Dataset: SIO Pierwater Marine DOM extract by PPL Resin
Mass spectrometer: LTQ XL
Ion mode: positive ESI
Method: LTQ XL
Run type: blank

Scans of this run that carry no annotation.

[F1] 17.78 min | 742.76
(608.621,24)
(614.610,33)
(615.488,31)
(682.263,24)
(698.146,39)
(710.545,100)
(711.564,44)
(724.558,45)
(725.491,33)
(726.316,28)

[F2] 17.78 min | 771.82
(515.264,37)
(643.024,57)
(644.423,30)
(686.568,25)
(707.968,23)
(711.405,26)
(727.448,31)
(739.361,100)
(740.347,27)
(753.316,57)

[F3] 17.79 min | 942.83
(547.578,33)
(658.341,39)
(742.152,38)
(807.039,31)
(847.434,43)
(910.678,100)
(911.673,55)
(925.533,79)
(926.707,41)
(927.646,35)

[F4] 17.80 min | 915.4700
(658.174,28)
(787.480,21)
(820.099,19)
(838.574,38)
(839.322,29)
(876.917,28)
(883.301,100)
(896.431,25)
(897.417,20)
(899.011,22)

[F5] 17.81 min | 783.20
(551.342,39)
(571.395,39)
(707.424,31)
(719.423,30)
(723.220,36)
(738.611,40)
(750.321,95)
(751.567,100)
(753.429,34)
(765.337,95)

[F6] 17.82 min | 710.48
(518.280,23)
(616.278,19)
(637.288,17)
(650.254,26)
(666.313,33)
(678.486,100)
(691.696,23)
(692.425,57)
(694.742,26)
(701.237,29)

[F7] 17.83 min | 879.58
(666.837,51)
(697.551,27)
(702.222,28)
(729.544,28)
(765.474,30)
(803.001,26)
(819.515,35)
(826.201,40)
(847.619,100)
(861.465,35)

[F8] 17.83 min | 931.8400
(618.855,52)
(660.891,56)
(719.511,84)
(741.277,69)
(855.296,100)
(893.104,58)
(893.723,76)
(899.350,100)
(913.410,53)
(920.288,66)

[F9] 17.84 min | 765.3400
(509.543,27)
(691.432,34)
(701.762,53)
(721.120,70)
(726.485,29)
(727.956,37)
(729.521,46)
(732.503,29)
(733.514,100)
(747.359,61)

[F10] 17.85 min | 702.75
(574.759,31)
(643.433,50)
(658.189,38)
(659.706,33)
(666.479,35)
(667.301,32)
(670.465,100)
(671.419,46)
(684.507,77)
(685.479,46)

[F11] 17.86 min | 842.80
(699.392,68)
(715.525,60)
(747.668,61)
(781.162,67)
(798.493,76)
(806.751,89)
(807.476,72)
(810.251,88)
(824.503,80)
(825.687,100)

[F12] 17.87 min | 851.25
(692.306,43)
(776.437,35)
(794.846,34)
(813.264,51)
(818.411,42)
(819.528,65)
(823.543,37)
(832.395,100)
(833.645,39)
(834.675,73)

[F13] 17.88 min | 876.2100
(485.348,39)
(800.285,75)
(815.735,41)
(825.246,44)
(839.595,55)
(843.565,100)
(844.606,63)
(845.684,41)
(858.569,40)
(865.350,56)

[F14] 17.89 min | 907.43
(563.596,40)
(717.349,43)
(770.923,39)
(814.909,70)
(831.061,47)
(848.564,41)
(862.749,67)
(875.633,100)
(885.749,87)
(890.329,46)

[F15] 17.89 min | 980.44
(640.391,48)
(798.462,35)
(834.540,34)
(915.715,46)
(935.828,100)
(944.659,40)
(947.574,55)
(948.560,50)
(967.219,43)
(968.329,52)

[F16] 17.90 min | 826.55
(636.301,32)
(698.762,48)
(711.321,31)
(723.790,29)
(782.898,34)
(792.402,29)
(794.419,100)
(795.463,41)
(808.461,47)
(810.635,28)

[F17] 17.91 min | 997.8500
(886.454,50)
(922.266,36)
(930.079,100)
(934.027,34)
(943.088,46)
(944.611,54)
(959.682,54)
(965.543,58)
(968.202,55)
(979.510,50)

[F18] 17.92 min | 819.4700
(607.526,30)
(688.340,20)
(759.490,56)
(760.691,27)
(769.184,20)
(775.465,20)
(787.356,100)
(801.634,54)
(802.638,24)
(803.715,21)

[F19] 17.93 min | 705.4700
(493.348,41)
(629.061,33)
(632.017,24)
(645.439,32)
(646.854,28)
(660.892,58)
(661.641,25)
(667.052,30)
(673.492,100)
(687.472,60)

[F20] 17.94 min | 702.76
(625.955,38)
(643.140,51)
(658.457,39)
(659.441,32)
(665.700,31)
(670.297,100)
(671.298,75)
(684.701,40)
(685.552,43)
(686.737,30)

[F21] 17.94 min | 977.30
(799.595,53)
(803.415,45)
(849.736,48)
(856.325,51)
(863.329,53)
(918.752,45)
(933.623,88)
(944.312,52)
(945.633,64)
(958.903,100)

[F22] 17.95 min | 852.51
(389.307,36)
(638.323,35)
(739.778,42)
(757.092,62)
(813.044,43)
(817.073,44)
(820.382,100)
(826.284,38)
(834.570,76)
(835.285,58)

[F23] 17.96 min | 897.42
(640.544,52)
(652.620,48)
(769.051,45)
(776.457,56)
(821.349,100)
(840.572,74)
(864.663,44)
(865.638,77)
(879.298,91)
(881.223,69)

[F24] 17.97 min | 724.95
(513.416,34)
(597.268,64)
(660.879,30)
(663.267,32)
(665.371,29)
(680.658,42)
(692.474,86)
(693.403,100)
(706.461,61)
(707.222,41)

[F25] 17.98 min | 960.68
(798.004,57)
(832.514,72)
(854.661,88)
(916.832,100)
(921.342,53)
(928.356,96)
(929.178,55)
(942.312,74)
(944.012,54)
(948.093,62)

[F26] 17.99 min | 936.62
(470.152,39)
(722.100,42)
(784.513,40)
(844.013,100)
(872.745,57)
(873.369,41)
(896.183,37)
(900.542,64)
(914.564,97)
(918.503,63)

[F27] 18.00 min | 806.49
(413.376,51)
(414.483,43)
(730.293,45)
(732.366,44)
(762.329,55)
(769.381,47)
(770.491,55)
(775.478,46)
(788.471,45)
(790.336,100)

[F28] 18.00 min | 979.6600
(553.457,45)
(823.124,59)
(859.389,60)
(865.329,45)
(903.040,79)
(915.692,54)
(946.784,42)
(947.590,100)
(961.686,53)
(963.063,67)

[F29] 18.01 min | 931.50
(717.278,63)
(719.352,100)
(759.372,68)
(854.881,55)
(887.114,76)
(899.536,95)
(908.606,93)
(913.472,73)
(918.897,76)
(922.300,63)

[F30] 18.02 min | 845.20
(633.156,22)
(717.729,64)
(783.833,34)
(795.263,25)
(801.653,48)
(808.545,44)
(812.369,100)
(813.493,81)
(819.674,21)
(827.578,21)

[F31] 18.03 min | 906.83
(811.267,41)
(820.982,43)
(862.379,100)
(863.681,70)
(874.475,78)
(875.500,70)
(876.574,40)
(889.738,47)
(891.451,52)
(894.150,55)

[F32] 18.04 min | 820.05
(429.190,25)
(706.372,23)
(743.477,20)
(758.383,24)
(784.514,25)
(787.531,100)
(788.391,39)
(801.378,76)
(802.379,25)
(804.178,17)

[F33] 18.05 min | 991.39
(777.092,45)
(905.861,56)
(912.056,46)
(952.986,40)
(959.125,100)
(959.953,42)
(969.192,37)
(972.824,33)
(973.541,46)
(982.945,36)

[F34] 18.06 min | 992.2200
(597.314,45)
(917.381,51)
(933.582,54)
(947.310,58)
(948.044,57)
(956.590,45)
(959.592,88)
(960.691,76)
(973.869,100)
(976.078,57)

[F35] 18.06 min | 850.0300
(721.523,50)
(735.381,42)
(736.738,30)
(785.528,27)
(787.233,32)
(817.495,100)
(818.632,33)
(819.920,47)
(831.779,68)
(841.039,33)

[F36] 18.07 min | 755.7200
(595.488,22)
(628.394,28)
(660.036,31)
(695.660,20)
(711.355,29)
(719.495,35)
(723.348,100)
(724.409,55)
(737.343,39)
(738.559,32)

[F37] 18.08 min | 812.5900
(615.531,22)
(684.222,28)
(693.821,23)
(736.461,53)
(769.072,27)
(777.504,22)
(780.457,67)
(794.484,100)
(796.633,41)
(801.331,59)

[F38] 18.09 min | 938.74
(624.694,37)
(772.650,32)
(802.152,40)
(810.622,49)
(811.283,35)
(864.954,63)
(906.871,100)
(918.214,39)
(920.713,60)
(921.497,47)

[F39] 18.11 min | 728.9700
(601.343,50)
(684.523,46)
(692.200,46)
(693.412,45)
(696.210,100)
(697.313,100)
(710.292,36)
(711.447,86)
(712.881,37)
(720.121,36)

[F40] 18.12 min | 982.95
(585.390,43)
(916.689,69)
(928.261,71)
(938.739,41)
(944.432,79)
(950.708,95)
(961.313,76)
(965.002,100)
(972.857,77)
(973.595,47)

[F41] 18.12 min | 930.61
(777.557,36)
(826.628,24)
(848.705,51)
(886.480,28)
(892.893,25)
(898.294,100)
(899.787,44)
(912.009,48)
(913.039,48)
(923.237,34)

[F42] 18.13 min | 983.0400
(790.155,41)
(855.461,64)
(902.686,90)
(919.284,42)
(923.833,36)
(945.068,39)
(951.795,100)
(958.119,84)
(967.765,53)
(974.167,61)

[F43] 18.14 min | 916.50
(812.863,43)
(840.079,86)
(846.884,40)
(883.788,42)
(884.521,85)
(893.796,65)
(899.991,76)
(900.882,100)
(904.014,43)
(904.747,62)

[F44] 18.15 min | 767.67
(554.538,19)
(691.266,22)
(695.485,19)
(707.402,37)
(723.266,50)
(731.243,23)
(735.423,100)
(736.372,21)
(749.538,50)
(750.973,33)

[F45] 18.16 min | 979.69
(651.308,52)
(744.538,59)
(769.900,58)
(789.510,47)
(798.153,60)
(851.650,54)
(925.464,64)
(941.549,100)
(947.378,73)
(968.344,66)

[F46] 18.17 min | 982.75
(670.663,100)
(683.830,29)
(854.571,41)
(919.255,47)
(922.443,29)
(929.094,39)
(950.646,69)
(957.782,39)
(964.305,35)
(965.526,32)

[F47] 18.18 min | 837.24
(741.394,37)
(760.542,32)
(761.225,35)
(773.885,43)
(779.630,39)
(793.554,39)
(804.651,46)
(805.660,71)
(818.545,45)
(819.490,100)

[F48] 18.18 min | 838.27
(447.158,45)
(709.491,46)
(773.980,38)
(779.404,40)
(794.664,44)
(799.526,72)
(805.744,100)
(812.403,31)
(819.933,74)
(827.200,36)

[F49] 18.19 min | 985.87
(544.315,47)
(857.307,100)
(908.871,49)
(912.254,41)
(954.442,37)
(955.068,95)
(955.855,45)
(959.829,38)
(964.825,58)
(973.700,42)

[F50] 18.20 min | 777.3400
(563.188,35)
(565.155,33)
(649.503,25)
(717.313,42)
(718.695,28)
(732.640,56)
(744.581,79)
(745.439,100)
(759.374,100)
(764.391,25)

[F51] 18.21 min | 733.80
(343.234,29)
(605.451,35)
(671.372,45)
(675.112,38)
(689.177,54)
(697.285,46)
(701.566,100)
(702.468,64)
(715.495,50)
(716.414,29)

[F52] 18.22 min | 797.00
(405.360,43)
(555.368,44)
(669.579,52)
(735.752,54)
(753.385,57)
(761.363,53)
(764.493,82)
(765.658,100)
(778.489,51)
(779.471,75)

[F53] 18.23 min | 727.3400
(471.158,63)
(512.988,17)
(599.284,100)
(638.647,19)
(651.045,32)
(668.677,19)
(682.509,20)
(695.421,86)
(708.613,16)
(709.424,67)

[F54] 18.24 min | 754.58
(693.196,44)
(695.439,51)
(706.698,31)
(716.189,70)
(718.419,29)
(722.260,67)
(723.278,42)
(724.950,35)
(736.473,100)
(737.476,72)

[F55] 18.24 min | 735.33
(523.364,27)
(615.376,35)
(677.484,20)
(690.760,21)
(696.975,21)
(699.500,40)
(703.377,86)
(714.482,28)
(717.268,100)
(719.101,23)

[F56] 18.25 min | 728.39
(600.287,49)
(641.644,64)
(642.558,31)
(662.721,31)
(668.253,51)
(670.045,62)
(684.664,42)
(692.443,34)
(696.436,100)
(710.544,31)

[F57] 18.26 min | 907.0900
(678.549,23)
(692.930,26)
(694.825,23)
(862.750,25)
(865.079,27)
(874.464,72)
(875.579,100)
(888.264,53)
(889.534,24)
(896.254,32)

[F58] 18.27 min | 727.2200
(335.236,31)
(343.264,34)
(471.074,57)
(515.409,36)
(599.080,68)
(682.663,42)
(683.507,53)
(694.401,58)
(695.557,100)
(710.729,32)

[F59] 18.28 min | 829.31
(722.246,49)
(752.864,55)
(784.836,38)
(792.983,39)
(794.232,51)
(797.215,54)
(797.835,48)
(811.612,100)
(813.172,58)
(819.623,40)

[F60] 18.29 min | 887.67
(741.847,19)
(805.428,21)
(811.193,24)
(843.507,41)
(844.806,25)
(850.154,38)
(851.659,20)
(855.471,100)
(856.883,35)
(868.044,28)

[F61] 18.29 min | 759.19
(281.218,72)
(630.655,31)
(631.552,36)
(714.669,47)
(715.642,36)
(723.370,31)
(726.321,58)
(727.448,100)
(740.530,50)
(741.565,50)

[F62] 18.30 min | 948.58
(699.512,52)
(831.460,56)
(861.315,72)
(862.518,72)
(871.695,52)
(872.297,79)
(912.604,69)
(916.263,100)
(917.502,75)
(933.169,66)

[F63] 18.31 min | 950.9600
(738.157,48)
(785.118,58)
(875.395,52)
(901.288,56)
(909.577,56)
(912.473,64)
(918.456,90)
(919.739,100)
(932.987,86)
(934.655,65)

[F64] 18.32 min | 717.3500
(641.082,73)
(645.256,33)
(655.625,29)
(673.662,29)
(678.780,29)
(681.536,26)
(685.496,100)
(699.582,40)
(700.913,29)
(708.029,29)

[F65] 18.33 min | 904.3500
(800.430,30)
(817.728,27)
(839.694,39)
(860.530,30)
(865.465,27)
(867.591,31)
(871.729,100)
(872.924,42)
(885.802,79)
(886.710,26)

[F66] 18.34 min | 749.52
(533.489,16)
(621.663,28)
(667.193,18)
(691.003,19)
(705.480,47)
(713.536,30)
(717.498,100)
(731.499,46)
(732.435,29)
(733.413,68)

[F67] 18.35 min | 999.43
(595.896,37)
(895.560,30)
(936.685,34)
(962.849,49)
(967.541,100)
(969.757,36)
(977.283,47)
(979.432,31)
(981.221,72)
(985.046,39)

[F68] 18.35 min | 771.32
(515.031,26)
(581.175,19)
(643.213,53)
(685.469,31)
(711.295,20)
(727.375,42)
(738.404,34)
(739.471,100)
(753.572,64)
(762.763,20)

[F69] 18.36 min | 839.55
(625.161,24)
(627.379,32)
(749.859,20)
(758.256,20)
(794.473,27)
(795.369,19)
(807.539,100)
(821.056,25)
(821.816,22)
(823.280,25)

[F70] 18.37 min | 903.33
(691.474,30)
(817.641,50)
(859.165,38)
(870.572,42)
(871.668,33)
(873.555,56)
(882.484,48)
(884.681,49)
(886.849,100)
(891.614,38)

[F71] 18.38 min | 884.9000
(671.500,43)
(767.660,80)
(822.677,65)
(841.508,64)
(845.203,69)
(853.742,57)
(855.721,48)
(866.328,59)
(867.438,100)
(869.414,79)

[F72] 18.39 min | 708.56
(612.462,57)
(623.355,64)
(632.209,65)
(635.312,99)
(649.713,59)
(663.972,74)
(671.037,82)
(676.854,94)
(690.305,96)
(691.452,100)

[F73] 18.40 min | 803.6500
(413.409,100)
(727.187,10)
(743.456,8)
(744.676,9)
(754.479,8)
(771.465,47)
(772.531,12)
(785.448,39)
(786.728,10)
(788.095,9)

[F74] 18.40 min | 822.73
(695.690,67)
(745.877,42)
(763.858,62)
(790.086,49)
(790.728,45)
(791.756,49)
(804.390,69)
(805.419,100)
(806.940,48)
(813.004,38)

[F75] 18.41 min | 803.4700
(591.320,78)
(675.591,42)
(727.073,90)
(739.974,48)
(744.788,68)
(759.185,85)
(760.690,43)
(767.623,69)
(771.312,77)
(785.588,100)

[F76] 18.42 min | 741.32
(527.342,22)
(665.197,43)
(679.288,20)
(682.873,24)
(696.895,61)
(705.413,24)
(708.716,100)
(709.534,99)
(722.574,22)
(723.514,92)

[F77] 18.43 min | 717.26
(505.228,20)
(589.098,24)
(641.136,26)
(659.233,18)
(673.271,27)
(684.446,37)
(685.516,100)
(698.652,38)
(699.597,44)
(700.524,22)

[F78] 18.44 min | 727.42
(471.322,66)
(513.363,26)
(515.223,47)
(599.171,99)
(650.970,53)
(653.547,26)
(667.565,48)
(683.114,91)
(695.311,100)
(709.546,27)

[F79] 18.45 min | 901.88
(633.082,38)
(774.549,57)
(820.662,58)
(857.438,75)
(862.947,90)
(863.802,53)
(869.438,61)
(879.378,54)
(883.452,99)
(884.576,100)

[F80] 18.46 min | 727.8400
(337.234,26)
(413.371,24)
(471.277,28)
(599.197,72)
(651.313,54)
(667.302,22)
(683.604,36)
(695.472,100)
(696.517,35)
(709.506,61)

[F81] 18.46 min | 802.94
(675.533,20)
(707.022,24)
(742.539,20)
(744.643,33)
(745.516,49)
(759.730,21)
(770.414,49)
(771.629,100)
(784.684,55)
(785.527,28)

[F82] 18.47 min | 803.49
(413.313,37)
(591.008,21)
(646.347,13)
(726.967,21)
(745.303,27)
(759.271,25)
(767.562,20)
(771.503,100)
(772.479,19)
(785.202,50)

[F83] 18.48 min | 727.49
(471.116,46)
(599.253,84)
(641.588,57)
(651.200,50)
(667.500,47)
(668.858,32)
(683.089,65)
(695.393,100)
(709.414,56)
(711.152,36)

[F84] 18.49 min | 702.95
(490.331,23)
(626.109,30)
(644.678,50)
(658.593,59)
(659.424,22)
(666.496,25)
(670.427,64)
(671.471,100)
(684.531,63)
(685.494,62)

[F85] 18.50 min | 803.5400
(413.414,90)
(591.222,33)
(675.477,33)
(759.315,100)
(770.869,36)
(771.475,93)
(785.030,44)
(785.677,30)
(786.705,54)
(787.937,29)

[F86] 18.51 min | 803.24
(674.947,40)
(741.398,32)
(745.415,27)
(758.759,34)
(765.595,45)
(770.325,44)
(771.481,89)
(772.966,27)
(784.477,48)
(785.406,100)

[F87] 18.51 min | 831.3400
(639.269,39)
(703.520,50)
(755.305,58)
(773.450,38)
(793.244,49)
(795.461,37)
(799.480,99)
(808.974,48)
(813.564,100)
(814.958,48)

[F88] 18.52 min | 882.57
(754.726,36)
(818.319,47)
(838.637,40)
(846.543,56)
(850.532,100)
(852.834,38)
(855.067,32)
(861.021,58)
(864.339,37)
(866.525,56)

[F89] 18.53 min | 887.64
(713.471,35)
(758.518,34)
(759.759,52)
(810.943,32)
(843.614,62)
(855.657,100)
(868.132,31)
(869.624,35)
(871.419,41)
(874.929,68)

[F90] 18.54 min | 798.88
(722.633,26)
(736.585,25)
(740.580,21)
(754.704,29)
(766.402,100)
(767.478,52)
(769.138,29)
(780.522,25)
(781.473,50)
(783.594,37)

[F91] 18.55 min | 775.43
(519.432,14)
(563.321,19)
(647.443,21)
(681.081,14)
(699.151,16)
(731.203,19)
(743.426,100)
(746.148,14)
(757.415,58)
(758.987,46)

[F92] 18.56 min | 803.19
(715.277,26)
(728.024,23)
(741.401,26)
(744.937,44)
(758.359,27)
(766.674,47)
(767.666,23)
(770.487,32)
(771.428,100)
(785.516,64)

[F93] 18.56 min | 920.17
(706.429,29)
(707.581,45)
(843.267,46)
(861.232,61)
(876.559,61)
(887.479,100)
(888.500,44)
(889.272,41)
(900.756,57)
(901.789,52)

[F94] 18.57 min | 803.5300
(413.318,81)
(591.196,22)
(726.921,28)
(727.733,23)
(758.600,22)
(759.377,25)
(767.588,21)
(771.386,100)
(785.175,34)
(788.050,25)

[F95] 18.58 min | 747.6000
(619.374,50)
(635.159,22)
(671.263,38)
(687.634,49)
(702.625,23)
(703.393,23)
(711.327,53)
(715.496,100)
(729.468,61)
(731.638,39)

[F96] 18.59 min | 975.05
(687.425,26)
(762.630,27)
(784.722,39)
(886.555,31)
(897.429,38)
(910.501,31)
(939.225,50)
(942.330,75)
(943.333,50)
(944.459,100)

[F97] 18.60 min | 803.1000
(593.302,28)
(736.690,52)
(741.484,37)
(758.443,72)
(759.324,49)
(770.479,51)
(771.306,87)
(784.635,100)
(785.568,50)
(786.864,32)

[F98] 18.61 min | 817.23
(748.495,23)
(772.610,45)
(773.456,23)
(780.571,30)
(784.503,34)
(785.535,100)
(798.546,28)
(799.542,55)
(805.566,57)
(808.527,29)

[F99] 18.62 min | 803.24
(738.028,34)
(741.232,43)
(744.880,42)
(759.274,100)
(765.111,33)
(766.963,41)
(770.582,78)
(771.574,69)
(785.446,78)
(787.240,99)

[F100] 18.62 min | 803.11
(726.490,40)
(727.552,49)
(745.659,46)
(758.581,56)
(770.584,100)
(771.495,99)
(781.176,83)
(784.600,69)
(785.510,65)
(786.889,43)

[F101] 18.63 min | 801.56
(673.330,21)
(725.014,13)
(757.352,14)
(763.229,23)
(769.440,100)
(770.515,25)
(773.368,38)
(780.197,20)
(783.391,40)
(788.773,14)

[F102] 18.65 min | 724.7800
(469.229,30)
(512.585,22)
(597.167,89)
(637.540,21)
(648.075,29)
(663.433,20)
(692.547,70)
(693.438,100)
(706.429,76)
(707.370,48)

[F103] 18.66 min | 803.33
(557.283,26)
(613.400,30)
(664.546,26)
(727.325,30)
(758.872,36)
(760.478,41)
(770.738,35)
(771.424,100)
(775.623,26)
(786.092,57)

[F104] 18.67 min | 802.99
(562.169,40)
(590.309,30)
(721.614,46)
(743.872,31)
(758.552,50)
(759.501,34)
(770.391,49)
(771.424,45)
(784.512,73)
(785.613,100)

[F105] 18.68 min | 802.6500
(588.719,48)
(695.518,35)
(738.665,44)
(745.799,45)
(758.321,58)
(759.541,47)
(770.438,100)
(771.472,49)
(784.649,51)
(785.803,48)

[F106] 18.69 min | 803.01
(589.128,34)
(726.551,34)
(742.822,31)
(752.364,38)
(766.395,41)
(770.373,37)
(771.352,75)
(784.655,96)
(785.662,100)
(786.660,49)

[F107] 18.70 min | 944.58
(542.349,55)
(816.964,100)
(836.486,38)
(868.428,63)
(883.863,44)
(895.805,83)
(899.495,46)
(901.314,76)
(905.845,39)
(911.913,57)

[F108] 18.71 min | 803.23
(534.369,37)
(591.084,57)
(743.525,52)
(744.874,38)
(758.606,77)
(759.478,76)
(770.398,68)
(771.408,47)
(784.505,67)
(785.494,100)

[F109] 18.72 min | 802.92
(626.230,50)
(758.536,54)
(759.568,40)
(767.416,53)
(770.484,100)
(771.446,81)
(773.522,58)
(784.877,70)
(785.541,65)
(787.594,71)

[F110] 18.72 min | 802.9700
(533.017,26)
(642.551,23)
(667.979,32)
(675.099,47)
(743.410,34)
(759.438,42)
(767.700,29)
(770.452,51)
(771.558,80)
(785.246,100)

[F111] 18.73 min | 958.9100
(784.357,31)
(800.299,49)
(830.729,100)
(831.640,60)
(882.366,27)
(926.570,75)
(928.242,32)
(929.177,33)
(940.415,45)
(941.532,45)

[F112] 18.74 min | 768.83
(708.435,34)
(711.604,31)
(725.545,34)
(730.179,34)
(735.594,33)
(736.598,59)
(737.544,51)
(750.453,66)
(751.443,100)
(752.414,50)

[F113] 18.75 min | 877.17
(734.675,56)
(766.729,44)
(817.848,77)
(832.830,48)
(833.647,71)
(838.799,80)
(844.463,69)
(845.562,100)
(858.405,59)
(859.415,89)

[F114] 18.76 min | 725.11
(511.161,29)
(597.135,78)
(680.555,40)
(686.846,41)
(689.302,38)
(692.357,58)
(693.358,100)
(706.292,28)
(707.261,79)
(708.248,31)

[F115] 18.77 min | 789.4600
(577.395,24)
(693.007,23)
(727.548,24)
(729.045,22)
(730.746,24)
(745.304,22)
(752.977,21)
(757.425,100)
(771.660,60)
(780.062,22)

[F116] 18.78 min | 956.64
(829.106,27)
(879.345,28)
(911.633,68)
(912.594,38)
(918.398,59)
(924.740,100)
(926.469,36)
(929.310,36)
(938.134,45)
(940.825,44)

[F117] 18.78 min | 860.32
(773.605,28)
(783.850,53)
(810.468,22)
(815.611,28)
(823.126,23)
(827.638,100)
(828.544,73)
(830.655,21)
(837.955,23)
(849.807,25)

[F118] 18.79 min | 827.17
(696.846,34)
(745.788,53)
(750.571,30)
(753.648,57)
(782.916,60)
(794.582,50)
(795.427,100)
(796.223,33)
(809.389,53)
(817.694,32)
